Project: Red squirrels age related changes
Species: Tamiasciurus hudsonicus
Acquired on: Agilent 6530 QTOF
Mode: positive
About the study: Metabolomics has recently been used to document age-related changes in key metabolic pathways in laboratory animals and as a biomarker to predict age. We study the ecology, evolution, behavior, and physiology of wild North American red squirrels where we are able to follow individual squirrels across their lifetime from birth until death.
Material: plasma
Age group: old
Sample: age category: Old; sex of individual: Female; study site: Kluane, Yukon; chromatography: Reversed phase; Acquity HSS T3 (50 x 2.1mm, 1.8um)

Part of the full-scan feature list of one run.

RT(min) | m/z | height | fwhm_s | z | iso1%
8.67 | 347.150 | 6.8e3 | 6 | 1 | 29
8.67 | 885.334 | 6.6e3 | 4 | 2 | 110
8.67 | 271.085 | 4.3e3 | 4 | - | -
8.67 | 675.278 | 3.5e3 | 4 | 1 | 46
8.68 | 366.126 | 1.9e4 | 7 | 2 | 43
8.68 | 386.637 | 7.6e3 | 6 | 1 | 19
8.68 | 540.197 | 5.2e3 | 6 | - | -
8.68 | 737.255 | 4.9e3 | 6 | - | -
8.69 | 447.076 | 4.1e3 | 8 | - | -
8.69 | 483.123 | 3.2e3 | 8 | 1 | 32
8.70 | 431.104 | 5.3e3 | 10 | - | -
8.70 | 203.079 | 5.3e3 | 9 | 2 | 29
8.70 | 213.566 | 3.8e3 | 9 | - | -
8.70 | 741.243 | 2.9e3 | 7 | 2 | 79
8.71 | 212.089 | 9.1e3 | 6 | - | -
8.71 | 427.091 | 8.7e3 | 8 | 1 | 25
8.71 | 773.232 | 4.6e3 | 8 | 1 | 49
8.71 | 473.114 | 2.8e3 | 10 | - | -
8.73 | 211.095 | 5.1e3 | 3 | - | -
8.73 | 213.108 | 3.8e3 | 6 | - | -
8.73 | 181.084 | 3.2e3 | 13 | - | -
8.73 | 225.110 | 3.0e3 | 6 | - | -
8.74 | 269.137 | 1.1e4 | 5 | 1 | 16
8.76 | 228.063 | 7.6e3 | 6 | - | -
8.78 | 206.082 | 5.6e3 | 5 | - | -
8.78 | 131.050 | 5.5e3 | 5 | - | -
8.78 | 223.096 | 4.4e3 | 5 | - | -
8.82 | 313.110 | 3.5e3 | 3 | - | -
8.87 | 437.237 | 9.8e3 | 4 | 1 | 25
8.87 | 432.281 | 3.8e3 | 5 | 1 | 22
8.87 | 415.254 | 3.1e3 | 4 | 1 | 21
8.91 | 238.108 | 6.3e3 | 5 | - | -
8.91 | 241.105 | 3.9e3 | 10 | - | -
8.92 | 260.091 | 3.4e3 | 4 | - | -
9.07 | 384.167 | 6.3e3 | 5 | 1 | 25
9.07 | 349.165 | 3.9e3 | 5 | - | -
9.07 | 183.099 | 3.0e3 | 6 | - | -
9.08 | 719.303 | 1.1e4 | 4 | 1 | 38
9.08 | 241.158 | 8.4e3 | 5 | - | -
9.08 | 433.118 | 3.2e3 | 5 | - | -
9.08 | 406.148 | 2.9e3 | 5 | - | -
9.08 | 429.106 | 2.8e3 | 6 | 1 | 27
9.09 | 235.087 | 7.2e3 | 5 | 2 | 26
9.09 | 205.569 | 3.7e3 | 4 | - | -
9.09 | 345.170 | 3.0e3 | 5 | - | -
9.17 | 192.067 | 3.8e3 | 6 | - | -
9.19 | 192.065 | 3.5e3 | 5 | - | -
9.39 | 211.096 | 2.8e3 | 5 | - | -
9.43 | 184.993 | 2.8e3 | 17 | - | -
9.44 | 212.093 | 6.4e3 | 5 | - | -
9.54 | 181.084 | 3.2e3 | 9 | - | -
9.58 | 476.306 | 3.8e3 | 4 | 1 | 20
9.58 | 459.280 | 3.1e3 | 4 | - | -
9.59 | 481.263 | 8.3e3 | 4 | 1 | 25
9.59 | 308.185 | 3.3e3 | 5 | - | -
9.62 | 237.110 | 3.9e3 | 7 | - | -
9.64 | 184.996 | 2.8e3 | 10 | - | -
9.67 | 211.097 | 2.9e3 | 10 | - | -
9.68 | 209.080 | 7.1e3 | 5 | - | -
9.69 | 169.088 | 3.5e3 | 6 | - | -
9.74 | 244.191 | 8.8e3 | 5 | - | -
9.74 | 745.348 | 7.9e3 | 4 | 2 | 90
9.78 | 232.097 | 6.5e3 | 5 | 1 | 23
9.78 | 213.111 | 4.7e3 | 5 | - | -
9.79 | 254.080 | 4.0e3 | 5 | - | -
9.93 | 195.102 | 3.5e3 | 6 | 1 | 12
9.94 | 188.128 | 5.4e3 | 4 | - | -
9.94 | 210.111 | 7.3e3 | 6 | 1 | 20
10.05 | 186.149 | 6.7e3 | 5 | 1 | 16
10.08 | 199.127 | 5.7e3 | 3 | - | -
10.14 | 267.123 | 4.1e3 | 5 | - | -
10.17 | 199.095 | 3.0e3 | 8 | - | -
10.19 | 265.144 | 3.2e3 | 5 | 1 | 23
10.21 | 213.111 | 5.3e3 | 5 | - | -
10.22 | 525.289 | 7.1e3 | 4 | 1 | 24
10.22 | 520.334 | 3.0e3 | 4 | 1 | 28
10.23 | 163.133 | 1.1e4 | 6 | 1 | 13
10.24 | 143.960 | 3.6e3 | 113 | - | -
10.24 | 107.071 | 3.1e3 | 6 | - | -
10.26 | 211.099 | 2.8e3 | 6 | - | -
10.27 | 175.097 | 6.8e3 | 5 | 1 | 12
10.28 | 143.070 | 7.0e3 | 5 | - | -
10.29 | 220.137 | 5.9e3 | 5 | - | -
10.32 | 195.101 | 5.4e3 | 6 | - | -
10.32 | 184.993 | 2.9e3 | 10 | - | -
10.38 | 630.814 | 3.5e3 | 5 | 2 | 72
10.39 | 229.142 | 1.7e4 | 5 | 1 | 13
10.39 | 207.159 | 4.9e3 | 5 | - | -
10.40 | 149.003 | 2.9e3 | 61 | - | -
10.43 | 164.108 | 3.2e3 | 5 | - | -
10.43 | 139.112 | 3.0e3 | 10 | - | -
10.46 | 197.114 | 2.8e3 | 8 | - | -
10.52 | 191.063 | 4.2e3 | 5 | - | -
10.53 | 207.155 | 4.1e3 | 6 | - | -
10.54 | 229.142 | 1.3e4 | 5 | 1 | 13
10.57 | 285.135 | 3.1e3 | 4 | - | -
10.61 | 130.065 | 6.6e3 | 5 | - | -
10.61 | 212.068 | 4.9e3 | 5 | - | -
10.61 | 172.076 | 3.5e3 | 6 | - | -
10.65 | 169.123 | 4.5e3 | 6 | 1 | 22
10.66 | 227.126 | 1.0e4 | 6 | 1 | 12
10.66 | 143.962 | 3.4e3 | 5 | - | -
10.71 | 299.129 | 1.2e4 | 5 | 1 | 20
10.72 | 497.142 | 1.5e4 | 5 | 1 | 27
10.72 | 492.187 | 3.6e3 | 6 | 1 | 30
10.74 | 184.994 | 3.2e3 | 5 | - | -
10.75 | 186.149 | 7.2e3 | 6 | - | -
10.79 | 337.213 | 3.7e3 | 5 | 1 | 25
10.79 | 569.316 | 5.0e3 | 4 | 1 | 28
10.81 | 149.004 | 3.2e3 | 37 | - | -
10.82 | 233.080 | 5.8e3 | 5 | 1 | 15
10.83 | 179.105 | 6.4e3 | 5 | 1 | 16
10.84 | 285.096 | 7.2e3 | 4 | 1 | 14
10.84 | 83.050 | 3.1e3 | 5 | - | -
10.84 | 171.148 | 3.4e3 | 6 | 1 | 18
10.85 | 392.704 | 1.0e4 | 4 | 2 | 42
10.87 | 337.128 | 5.2e3 | 5 | - | -
10.87 | 184.993 | 3.6e3 | 44 | - | -
10.88 | 315.145 | 5.4e3 | 6 | - | -
10.89 | 247.095 | 5.0e3 | 5 | 1 | 18
10.94 | 184.994 | 2.9e3 | 6 | - | -
10.95 | 185.116 | 7.7e3 | 6 | 1 | 13
10.95 | 125.096 | 4.0e3 | 6 | - | -
10.95 | 206.139 | 3.8e3 | 6 | - | -
10.96 | 189.112 | 7.0e3 | 5 | 1 | 13
10.96 | 134.547 | 4.0e3 | 5 | - | -
10.99 | 341.125 | 3.0e3 | 3 | - | -
11.04 | 246.022 | 5.3e3 | 6 | - | -
11.04 | 236.014 | 3.6e3 | 6 | - | -
11.04 | 277.041 | 3.0e3 | 6 | 1 | 18
11.05 | 230.050 | 3.2e3 | 6 | - | -
11.05 | 253.066 | 3.1e3 | 6 | 1 | 17
11.06 | 189.023 | 4.4e3 | 6 | - | -
11.07 | 235.028 | 2.8e3 | 6 | - | -
11.11 | 244.154 | 2.8e3 | 6 | - | -
11.12 | 253.140 | 2.9e3 | 17 | - | -
11.13 | 251.127 | 6.6e3 | 6 | 1 | 18
11.15 | 201.112 | 8.4e3 | 8 | 1 | 16
11.15 | 218.139 | 3.9e3 | 8 | - | -
11.18 | 184.994 | 3.3e3 | 5 | - | -
11.24 | 169.122 | 6.3e3 | 6 | 1 | 17
11.24 | 305.138 | 4.2e3 | 5 | - | -
11.24 | 237.112 | 3.3e3 | 8 | - | -
11.24 | 265.143 | 2.9e3 | 5 | 1 | 26
11.25 | 227.126 | 1.4e4 | 8 | 1 | 13
11.25 | 151.051 | 8.0e3 | 5 | 1 | 10
11.25 | 184.991 | 3.2e3 | 3 | - | -
11.29 | 195.100 | 7.4e3 | 5 | 1 | 13
11.29 | 155.107 | 4.5e3 | 8 | 1 | 11
11.30 | 184.994 | 3.1e3 | 3 | - | -
11.32 | 163.039 | 1.0e4 | 5 | 1 | 9
11.35 | 385.149 | 5.6e3 | 5 | 1 | 19
11.35 | 302.196 | 2.9e3 | 5 | - | -
11.45 | 213.112 | 3.9e3 | 7 | 1 | 16
11.46 | 209.116 | 3.2e3 | 7 | - | -
11.50 | 229.142 | 5.1e3 | 5 | - | -
11.55 | 281.183 | 2.8e3 | 5 | - | -
11.57 | 258.207 | 5.1e3 | 4 | - | -
11.59 | 197.115 | 2.8e3 | 6 | - | -
11.59 | 273.160 | 2.8e3 | 5 | - | -
11.65 | 429.175 | 1.4e4 | 4 | 1 | 21
11.67 | 374.255 | 1.1e4 | 5 | 1 | 24
11.72 | 149.003 | 3.2e3 | 60 | - | -
11.85 | 190.086 | 3.3e3 | 5 | - | -
11.86 | 191.085 | 1.0e4 | 5 | 1 | 14
11.86 | 131.063 | 3.1e3 | 5 | - | -
11.87 | 213.067 | 5.8e3 | 5 | 1 | 17
11.88 | 143.960 | 4.5e3 | 97 | - | -
11.92 | 183.100 | 4.2e3 | 6 | 1 | 16
11.97 | 230.176 | 8.4e3 | 5 | 1 | 16
12.00 | 297.168 | 3.3e3 | 7 | - | -
12.02 | 258.207 | 6.5e3 | 5 | - | -
12.04 | 361.142 | 5.1e3 | 5 | - | -
12.05 | 267.126 | 3.9e3 | 7 | - | -
12.10 | 227.127 | 3.4e3 | 36 | 1 | 23
12.23 | 247.131 | 3.0e3 | 6 | - | -
12.24 | 362.190 | 3.0e3 | 3 | - | -
12.25 | 143.962 | 4.3e3 | 6 | - | -
12.25 | 184.992 | 4.3e3 | 69 | - | -
12.25 | 209.116 | 6.7e3 | 25 | 1 | 15
12.27 | 253.142 | 3.2e3 | 7 | - | -
12.30 | 151.076 | 9.7e3 | 10 | - | -
12.30 | 227.129 | 2.9e3 | 4 | - | -
12.35 | 223.100 | 3.9e3 | 6 | - | -
12.37 | 197.116 | 3.8e3 | 11 | - | -
12.45 | 238.141 | 3.8e3 | 4 | 1 | 26
12.45 | 188.165 | 1.0e4 | 5 | 1 | 14
12.45 | 319.119 | 4.0e3 | 6 | - | -
12.46 | 195.101 | 8.9e3 | 6 | - | -
12.46 | 155.107 | 6.0e3 | 5 | - | -
12.77 | 225.113 | 3.9e3 | 4 | - | -
12.81 | 379.211 | 4.4e3 | 5 | 1 | 22
12.82 | 401.194 | 4.3e3 | 5 | 1 | 25
12.83 | 199.131 | 3.3e3 | 12 | - | -
12.86 | 215.105 | 1.9e4 | 5 | 1 | 15
12.86 | 175.112 | 5.5e3 | 5 | 1 | 12
12.90 | 253.142 | 3.6e3 | 9 | - | -
12.95 | 171.138 | 1.5e4 | 5 | 1 | 12
12.95 | 157.122 | 1.2e4 | 8 | 1 | 10
12.95 | 118.552 | 1.0e4 | 5 | - | -
13.00 | 139.111 | 5.5e3 | 7 | - | -
13.01 | 197.116 | 6.1e3 | 7 | 1 | 13
13.01 | 219.099 | 2.8e3 | 5 | - | -
13.02 | 297.168 | 3.0e3 | 8 | 1 | 27
13.08 | 166.086 | 3.5e3 | 5 | - | -
13.10 | 211.130 | 9.7e3 | 12 | - | -
13.14 | 297.177 | 2.8e3 | 4 | - | -
13.17 | 355.138 | 1.3e4 | 4 | 1 | 21
13.17 | 207.136 | 4.9e3 | 6 | - | -
13.17 | 292.190 | 3.5e3 | 4 | - | -
13.18 | 314.233 | 1.0e4 | 5 | 1 | 24
13.18 | 409.184 | 6.8e3 | 5 | 1 | 23
13.18 | 225.113 | 6.3e3 | 10 | 1 | 16
13.18 | 292.192 | 3.4e3 | 5 | - | -
13.19 | 185.117 | 2.9e3 | 8 | - | -
13.20 | 193.158 | 3.2e3 | 3 | - | -
13.20 | 233.093 | 2.9e3 | 10 | - | -
13.23 | 283.197 | 3.0e3 | 6 | - | -
13.26 | 247.131 | 6.3e3 | 6 | 1 | 17
13.27 | 143.960 | 4.9e3 | 73 | - | -
13.27 | 207.138 | 2.8e3 | 7 | 1 | 23
13.28 | 184.991 | 4.6e3 | 53 | - | -
13.28 | 224.127 | 3.8e3 | 6 | - | -
13.30 | 202.144 | 2.9e3 | 5 | - | -
13.31 | 166.087 | 6.1e3 | 6 | - | -
13.31 | 155.107 | 3.9e3 | 5 | - | -
13.33 | 177.090 | 4.1e3 | 6 | - | -
13.33 | 181.122 | 2.9e3 | 6 | - | -
13.37 | 184.989 | 4.6e3 | 5 | - | -
13.39 | 359.172 | 4.9e3 | 5 | 1 | 26
13.39 | 394.208 | 4.4e3 | 5 | 1 | 27
13.40 | 115.039 | 4.3e3 | 5 | - | -
13.40 | 231.123 | 3.3e3 | 6 | - | -
13.41 | 253.107 | 1.2e4 | 5 | 1 | 12
13.45 | 236.129 | 3.8e3 | 4 | - | -
13.46 | 184.991 | 4.6e3 | 24 | - | -
13.49 | 190.127 | 2.9e3 | 5 | - | -
13.54 | 139.966 | 2.8e3 | 49 | - | -
13.58 | 267.157 | 5.0e3 | 19 | - | -
13.59 | 253.141 | 9.2e3 | 5 | 1 | 15
13.59 | 195.137 | 3.7e3 | 7 | - | -
13.60 | 361.203 | 6.0e3 | 5 | 1 | 26
13.60 | 297.167 | 3.3e3 | 23 | 1 | 23
13.62 | 97.969 | 5.6e3 | 224 | - | -
13.66 | 173.117 | 2.8e3 | 7 | - | -
13.67 | 195.101 | 1.4e4 | 6 | 1 | 14
13.69 | 299.183 | 4.8e3 | 17 | - | -
13.70 | 236.071 | 1.0e4 | 5 | - | -
13.70 | 214.089 | 7.0e3 | 5 | - | -
13.70 | 223.131 | 4.7e3 | 5 | - | -
13.72 | 489.160 | 4.7e3 | 4 | 1 | 33
13.72 | 245.086 | 4.1e3 | 4 | 2 | 44
13.73 | 246.022 | 1.9e4 | 7 | 1 | 17
13.73 | 339.092 | 1.6e4 | 4 | 1 | 21
13.73 | 380.118 | 1.4e4 | 4 | 1 | 29
13.73 | 97.989 | 9.8e3 | 7 | - | -
13.73 | 190.563 | 9.0e3 | 5 | 2 | 29
13.73 | 276.056 | 7.2e3 | 6 | - | -
13.73 | 136.043 | 7.0e3 | 7 | - | -
13.73 | 189.023 | 6.8e3 | 6 | 1 | 13
13.73 | 139.019 | 6.1e3 | 6 | - | -
13.73 | 253.067 | 5.7e3 | 7 | - | -
13.73 | 289.052 | 4.8e3 | 6 | - | -
13.73 | 355.062 | 3.9e3 | 5 | - | -
13.73 | 354.057 | 3.6e3 | 4 | - | -
13.73 | 386.084 | 3.4e3 | 5 | 1 | 33
13.73 | 247.023 | 3.4e3 | 4 | - | -
13.73 | 227.069 | 3.2e3 | 6 | - | -
13.73 | 195.040 | 3.0e3 | 4 | - | -
13.74 | 151.076 | 1.5e4 | 6 | 1 | 13
13.74 | 277.042 | 1.4e4 | 7 | 1 | 21
13.74 | 235.029 | 8.4e3 | 6 | - | -
13.74 | 357.129 | 8.1e3 | 4 | 1 | 20
13.74 | 287.049 | 7.1e3 | 7 | 1 | 21
13.74 | 396.090 | 6.4e3 | 5 | 1 | 30
13.74 | 395.084 | 3.6e3 | 5 | - | -
13.74 | 271.079 | 3.6e3 | 6 | - | -
13.76 | 209.116 | 1.4e4 | 8 | 1 | 12
13.76 | 187.133 | 5.5e3 | 6 | 1 | 14
13.76 | 295.153 | 3.0e3 | 27 | 1 | 23
13.77 | 180.102 | 3.6e3 | 5 | - | -
13.77 | 227.127 | 2.9e3 | 8 | - | -
13.80 | 169.122 | 4.9e3 | 21 | 1 | 16
13.82 | 241.142 | 1.7e4 | 26 | - | -
13.91 | 185.120 | 6.7e3 | 4 | - | -
13.92 | 203.128 | 2.9e3 | 5 | - | -
14.06 | 223.131 | 3.2e3 | 8 | - | -
14.07 | 139.112 | 8.1e3 | 20 | - | -
14.07 | 185.153 | 3.7e3 | 13 | 1 | 17
14.08 | 299.183 | 4.4e3 | 12 | - | -
14.08 | 253.142 | 4.0e3 | 9 | 1 | 14
14.09 | 265.143 | 3.0e3 | 18 | - | -
14.12 | 459.238 | 3.1e3 | 5 | 1 | 29
14.13 | 517.241 | 3.7e3 | 4 | 1 | 23
14.13 | 283.204 | 3.5e3 | 4 | - | -
14.14 | 337.236 | 2.8e3 | 7 | 1 | 31
14.17 | 233.116 | 3.1e3 | 6 | - | -
14.21 | 194.080 | 3.1e3 | 3 | - | -
14.26 | 267.158 | 5.2e3 | 30 | 1 | 18
14.26 | 295.151 | 5.0e3 | 6 | 1 | 19
14.27 | 273.116 | 3.9e3 | 5 | - | -
14.30 | 327.180 | 3.5e3 | 28 | - | -
14.31 | 383.171 | 5.2e3 | 5 | 1 | 19
14.31 | 121.099 | 3.1e3 | 6 | - | -
14.31 | 155.108 | 3.5e3 | 8 | - | -
14.33 | 241.142 | 1.1e4 | 8 | 1 | 16
14.34 | 187.133 | 3.1e3 | 8 | - | -
14.34 | 193.124 | 3.1e3 | 16 | - | -
14.35 | 230.175 | 3.5e3 | 5 | - | -
14.36 | 367.140 | 4.9e3 | 4 | - | -
14.36 | 252.158 | 4.6e3 | 5 | - | -
14.36 | 179.105 | 2.8e3 | 6 | - | -
14.37 | 248.168 | 1.3e4 | 5 | - | -
14.37 | 231.144 | 3.4e3 | 5 | - | -
14.45 | 163.112 | 1.2e4 | 6 | 1 | 13
14.45 | 184.990 | 5.3e3 | 99 | - | -
14.54 | 315.179 | 2.8e3 | 7 | - | -
14.55 | 107.029 | 3.4e3 | 290 | - | -
14.57 | 149.003 | 3.2e3 | 156 | - | -
14.63 | 265.117 | 5.4e3 | 3 | - | -
14.63 | 564.294 | 2.8e3 | 5 | 1 | 37
14.64 | 557.221 | 4.2e3 | 4 | 1 | 32
14.66 | 268.189 | 5.6e3 | 6 | - | -
14.66 | 236.163 | 3.1e3 | 7 | - | -
14.66 | 214.180 | 6.1e3 | 6 | 1 | 20
14.68 | 253.142 | 1.0e4 | 7 | - | -
14.70 | 263.127 | 8.7e3 | 5 | - | -
14.70 | 241.144 | 4.4e3 | 6 | 1 | 22
14.71 | 223.133 | 3.9e3 | 7 | - | -
14.71 | 261.111 | 1.0e4 | 6 | 1 | 16
14.72 | 601.248 | 7.4e3 | 5 | 1 | 30
14.78 | 358.259 | 1.1e4 | 6 | 1 | 26
14.81 | 265.108 | 8.9e3 | 4 | - | -
14.81 | 149.018 | 4.1e3 | 4 | - | -
14.82 | 570.341 | 1.3e4 | 8 | 1 | 28
14.82 | 245.080 | 5.6e3 | 5 | - | -
14.82 | 191.164 | 4.7e3 | 7 | - | -
14.83 | 59.050 | 3.4e3 | 7 | - | -
14.85 | 238.178 | 4.5e3 | 5 | - | -
14.85 | 405.251 | 3.0e3 | 4 | - | -
14.86 | 216.196 | 5.0e3 | 5 | 1 | 14
14.96 | 239.127 | 1.0e4 | 6 | 1 | 16
15.02 | 209.120 | 5.4e3 | 7 | - | -
15.02 | 221.118 | 3.4e3 | 13 | - | -
15.04 | 267.204 | 5.1e3 | 6 | 1 | 19
15.04 | 301.216 | 2.8e3 | 4 | - | -
15.06 | 570.341 | 1.0e4 | 9 | 1 | 35
15.10 | 239.127 | 8.3e3 | 5 | - | -
15.10 | 149.004 | 3.1e3 | 16 | - | -
15.11 | 199.135 | 3.2e3 | 5 | - | -
15.11 | 267.162 | 2.9e3 | 6 | - | -
15.13 | 233.151 | 1.0e4 | 5 | 1 | 19
15.14 | 515.285 | 4.5e3 | 5 | 1 | 26
15.14 | 295.153 | 3.8e3 | 8 | - | -
15.14 | 321.244 | 3.6e3 | 5 | 1 | 24
15.14 | 537.268 | 3.3e3 | 5 | - | -
15.16 | 245.080 | 1.6e4 | 5 | 1 | 14
15.16 | 177.055 | 5.8e3 | 5 | - | -
15.16 | 223.112 | 3.6e3 | 4 | - | -
15.21 | 347.188 | 3.9e3 | 5 | 1 | 28
15.21 | 153.127 | 8.5e3 | 6 | 1 | 13
15.21 | 316.111 | 6.7e3 | 5 | 1 | 22
15.21 | 330.078 | 5.7e3 | 5 | - | -
15.21 | 273.129 | 3.4e3 | 7 | - | -
15.22 | 499.259 | 1.9e4 | 4 | 1 | 31
15.22 | 195.138 | 1.3e4 | 5 | 1 | 15
15.22 | 483.293 | 1.3e4 | 4 | 1 | 26
15.22 | 331.085 | 1.2e4 | 5 | 1 | 17
15.22 | 275.125 | 7.5e3 | 6 | 1 | 16
15.22 | 269.113 | 6.2e3 | 5 | - | -
15.22 | 135.114 | 6.1e3 | 6 | 1 | 12
15.22 | 365.209 | 5.9e3 | 4 | 1 | 11
15.22 | 505.276 | 5.2e3 | 4 | 1 | 32
15.22 | 135.559 | 3.8e3 | 6 | - | -
15.22 | 129.054 | 3.7e3 | 6 | - | -
15.22 | 729.411 | 2.9e3 | 3 | 1 | 43
15.32 | 364.199 | 5.1e3 | 5 | - | -
15.33 | 187.097 | 4.7e3 | 5 | - | -
15.34 | 362.254 | 3.0e3 | 6 | - | -
15.40 | 172.977 | 1.3e4 | 743 | - | -
15.44 | 180.136 | 1.3e4 | 5 | 1 | 16
15.46 | 223.133 | 3.2e3 | 21 | - | -
15.49 | 328.249 | 1.2e4 | 5 | 1 | 23
15.49 | 289.144 | 3.1e3 | 7 | - | -
15.51 | 271.154 | 3.0e3 | 5 | - | -
15.51 | 293.142 | 2.8e3 | 5 | - | -
15.56 | 207.136 | 6.7e3 | 6 | 1 | 17
15.57 | 233.152 | 5.3e3 | 5 | 1 | 17
15.59 | 387.214 | 3.0e3 | 5 | - | -
15.60 | 194.118 | 1.1e4 | 6 | - | -
15.61 | 347.222 | 1.1e4 | 5 | 1 | 24
15.61 | 369.204 | 5.2e3 | 5 | 1 | 25
15.61 | 515.286 | 3.1e3 | 5 | 1 | 36
15.63 | 265.144 | 3.6e3 | 15 | - | -
15.65 | 249.149 | 3.9e3 | 7 | 1 | 19
15.65 | 307.096 | 3.7e3 | 4 | - | -
15.66 | 239.128 | 4.2e3 | 5 | - | -
15.71 | 265.171 | 5.1e3 | 7 | - | -
15.72 | 251.130 | 2.8e3 | 9 | - | -
15.80 | 262.662 | 4.9e3 | 11 | - | -
